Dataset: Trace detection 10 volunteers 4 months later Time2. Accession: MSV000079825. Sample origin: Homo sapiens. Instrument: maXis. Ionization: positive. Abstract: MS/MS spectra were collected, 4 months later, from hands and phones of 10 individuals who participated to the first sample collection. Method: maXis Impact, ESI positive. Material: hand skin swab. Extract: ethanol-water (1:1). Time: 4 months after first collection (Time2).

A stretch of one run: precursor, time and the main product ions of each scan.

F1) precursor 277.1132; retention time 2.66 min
strong (>30%): 120.078
medium (5-30%): 84.045 86.094 99.042 99.984 118.942 121.085 121.100 163.027 166.087 166.944 172.897 175.021 186.097 197.155 206.988 219.068 219.112 221.179 223.128 224.075 231.115 232.119 233.150 234.069 240.127 250.154 268.142

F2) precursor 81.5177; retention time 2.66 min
strong (>30%): 79.016
medium (5-30%): 79.112 80.017

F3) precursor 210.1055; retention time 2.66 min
strong (>30%): 77.038 93.066 96.084 112.091 119.052 123.042 125.095 127.079 133.103 134.104 139.107 143.112 145.002 146.022 148.110 149.060 150.120 151.112 153.100 167.077 170.085 175.108 177.047 179.073 183.141 189.043 189.071 200.069

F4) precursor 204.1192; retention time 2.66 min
strong (>30%): 158.118 204.120
medium (5-30%): 86.095 93.039 108.057 119.041 120.084 126.042 128.021 130.995 140.973 141.089 147.051 153.087 157.120 158.997 159.118 159.135 163.943 167.072 169.082 181.044 186.112 186.950 193.060
weak (<5%): 159.047 181.974 194.095

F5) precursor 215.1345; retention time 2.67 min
strong (>30%): 154.122 172.133 197.127
medium (5-30%): 81.069 99.056 101.039 109.101 118.068 119.085 131.930 136.073 137.096 137.988 138.112 144.925 151.053 151.116 155.102 155.126 159.029 166.058 173.075 173.139 175.047 180.099 185.018 192.905 198.125

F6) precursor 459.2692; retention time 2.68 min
strong (>30%): 89.059 133.087 177.113 195.103 221.133
medium (5-30%): 85.067 134.103 146.051 160.075 166.058 171.078 175.097 215.131 231.128 237.099 257.092 259.075 265.165 283.174 305.179 347.113 368.119 396.146 400.145 405.201 416.184 418.078 451.681

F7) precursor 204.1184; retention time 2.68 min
strong (>30%): 158.117
medium (5-30%): 86.096 97.987 104.056 113.092 115.039 123.082 128.946 132.104 141.037 141.084 145.105 153.065 159.117 160.209 180.073 183.074 185.067 186.111 202.081
weak (<5%): 136.022 137.047

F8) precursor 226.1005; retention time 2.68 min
strong (>30%): 86.100 97.974 99.046 100.075 111.117 120.082 123.081 133.099 142.964 149.022 151.038 165.051 167.066 175.005 177.060 179.107 184.082 185.026 185.113 195.075 197.074 204.081 206.056 206.076 207.091 209.151 215.171 220.996

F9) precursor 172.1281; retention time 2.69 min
strong (>30%): 84.973 88.014 101.057 108.965 111.077 113.936 114.084 117.069 119.085 130.006 130.997 131.079 132.004 134.030 135.083 137.056 141.032 143.105 149.034 150.013 151.055 153.082 154.119 155.109 156.106 158.010 159.037 160.062

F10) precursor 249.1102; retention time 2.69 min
strong (>30%): 97.066 111.077 128.019 131.086 142.117 156.077 157.087 161.092 163.060 169.087 174.072 183.082 191.103 196.089 197.127 204.083 207.031 213.109 214.115 221.094 221.114 222.042 227.106 228.067 231.123 233.069 233.129 239.068

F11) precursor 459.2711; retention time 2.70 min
strong (>30%): 89.059 133.085 177.113 221.137
medium (5-30%): 131.068 135.102 161.084 173.092 175.100 188.095 191.074 191.107 193.104 195.103 212.813 217.079 239.185 249.119 283.182 284.060 291.138 362.130 371.225 373.027 379.211 409.943 413.173 457.232

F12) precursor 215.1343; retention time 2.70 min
strong (>30%): 154.121 172.131
medium (5-30%): 95.082 103.043 109.100 111.081 120.086 123.046 129.093 136.131 137.095 138.088 145.007 150.835 154.025 155.128 157.088 167.029 173.042 173.135 185.088 193.013 195.056 196.091 197.128 198.112 201.064 215.134

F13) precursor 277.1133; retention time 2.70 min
strong (>30%): 120.079 166.087 231.115
medium (5-30%): 86.097 99.987 119.087 122.075 129.043 142.958 152.062 157.148 165.054 169.088 186.083 187.095 199.074 202.073 214.032 225.089 232.067 235.093 249.108 250.085 252.037 254.108 258.096 259.099 262.147

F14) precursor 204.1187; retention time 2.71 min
strong (>30%): 158.118 204.122
medium (5-30%): 81.064 112.049 123.124 130.022 132.102 135.037 135.076 141.096 142.989 144.107 151.065 153.053 159.123 162.005 162.053 162.938 163.071 164.895 172.129 181.009 182.068 183.069 186.956 187.114 198.137 199.040

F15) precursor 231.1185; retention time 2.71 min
strong (>30%): 86.096 91.050 100.107 101.091 111.076 127.978 129.104 130.058 131.084 139.076 153.060 157.085 175.103 187.125 189.101 195.092 197.074 198.081 201.050 201.081 205.074 206.027 207.020 213.111 215.149 219.045 219.107 223.084

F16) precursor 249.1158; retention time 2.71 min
strong (>30%): 157.084 175.099 213.111 231.125 249.114
medium (5-30%): 95.047 98.983 111.079 117.074 120.016 139.077 161.061 167.104 175.069 183.071 185.112 191.103 193.057 195.101 198.044 203.041 210.032 214.112 217.064 227.109 233.069 233.835 236.083

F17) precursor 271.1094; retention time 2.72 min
strong (>30%): 116.957 127.079 135.079 137.096 141.053 152.075 166.078 167.036 167.067 173.091 175.121 181.092 181.138 182.095 184.093 187.171 188.964 192.983 193.080 201.126 205.066 212.056 225.167 229.012 244.138 250.089 252.050 269.137

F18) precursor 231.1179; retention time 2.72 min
strong (>30%): 109.102 111.080 134.070 151.070 157.084 175.098 184.172 201.092 213.113 223.092
medium (5-30%): 75.008 95.084 121.102 143.101 143.959 153.021 160.075 162.058 162.964 166.086 168.108 171.058 172.132 188.098 195.034 212.137 214.113 221.103

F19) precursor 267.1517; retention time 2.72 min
strong (>30%): 105.057 136.082 159.080 171.076 175.108 198.148 202.226 203.067 205.126 206.088 207.060 207.106 208.103 209.075 212.114 213.113 214.795 220.101 226.079 227.160 231.803 236.104 237.090 244.160 249.115 249.774 251.155 255.080

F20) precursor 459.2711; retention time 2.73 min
strong (>30%): 89.058 133.086 221.134 257.133 459.277
medium (5-30%): 113.056 160.088 177.112 184.072 211.106 212.885 233.011 233.081 241.103 248.241 250.067 257.111 266.080 267.084 300.165 322.811 343.139 385.707 388.181 395.113 422.190 437.274 453.418

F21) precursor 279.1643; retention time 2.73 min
strong (>30%): 120.080 169.054
medium (5-30%): 85.974 86.098 121.084 130.993 136.059 137.096 141.051 149.014 154.082 165.097 166.084 178.982 182.020 190.071 212.118 216.092 232.120 233.147 233.169 242.025 243.175 251.072 260.103 261.097 261.162 275.073

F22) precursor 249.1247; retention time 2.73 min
strong (>30%): 157.085 175.094 213.111 231.124
medium (5-30%): 85.065 86.094 93.066 107.085 111.076 128.071 129.091 132.086 133.083 157.061 168.031 172.048 181.999 186.054 191.070 191.106 195.097 205.089 210.150 211.089 212.038 214.111 240.177 244.026

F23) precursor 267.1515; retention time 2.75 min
strong (>30%): 249.111
medium (5-30%): 118.086 120.080 131.081 137.129 165.090 181.132 186.071 187.079 187.155 189.089 204.079 216.075 231.100 250.115
weak (<5%): 113.056 115.073 145.065 169.062 169.157 170.075 172.085 181.079 188.090 190.060 190.120 213.118 219.101

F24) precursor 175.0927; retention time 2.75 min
strong (>30%): 157.086
medium (5-30%): 83.081 87.081 91.052 101.053 111.079 112.091 115.005 121.063 129.088 139.007 139.076 154.064 158.006 158.047 158.086 159.090
weak (<5%): 144.043 156.814 164.020

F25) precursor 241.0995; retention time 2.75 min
strong (>30%): 81.074 98.066 116.074 127.108 135.085 140.065 141.086 153.016 158.090 165.100 177.017 183.168 185.021 189.090 191.099 195.039 197.051 197.111 199.026 199.100 204.078 211.045 211.966 212.082 218.106 222.068 224.212 230.076

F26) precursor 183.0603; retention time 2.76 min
strong (>30%): 95.047 97.968 113.963 123.044 141.957 155.069
medium (5-30%): 89.042 94.917 99.966 105.035 113.037 114.964 115.961 124.048 125.027 137.061 139.973 140.050 148.047 154.062 156.075 160.068 161.014 169.062 170.058 172.082 173.011 174.800

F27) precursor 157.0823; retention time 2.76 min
strong (>30%): 83.085 111.082 112.082 139.072 157.084
medium (5-30%): 87.083 96.090 103.051 111.138 114.964 116.980 124.990 125.155 126.969 127.967 129.098 129.983 132.022 137.050 138.051 139.999 140.081 140.985 141.110 145.019 146.993 155.064

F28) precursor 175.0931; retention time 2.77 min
strong (>30%): 157.085
medium (5-30%): 83.082 111.080 112.085 113.094 129.091 131.997 139.075 156.018 158.088 158.121
weak (<5%): 93.072 95.089 111.912 121.065 130.967 135.028 153.065 158.000

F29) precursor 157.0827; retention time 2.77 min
strong (>30%): 83.084 111.081 112.084 129.088 139.074 155.064 157.086
medium (5-30%): 84.088 87.076 87.088 93.071 97.063 98.062 99.044 106.990 107.082 110.981 111.116 116.972 121.065 124.048 131.034 133.053 139.039 139.110 140.081 143.046 146.034

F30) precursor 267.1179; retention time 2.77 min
strong (>30%): 249.112
medium (5-30%): 157.074 159.077 161.097 171.076 187.074 189.089 204.077 221.117 231.097 232.105 250.116
weak (<5%): 85.102 160.082 161.062 181.086 193.086 203.061 205.086 217.082 219.095 237.164 249.306 251.115
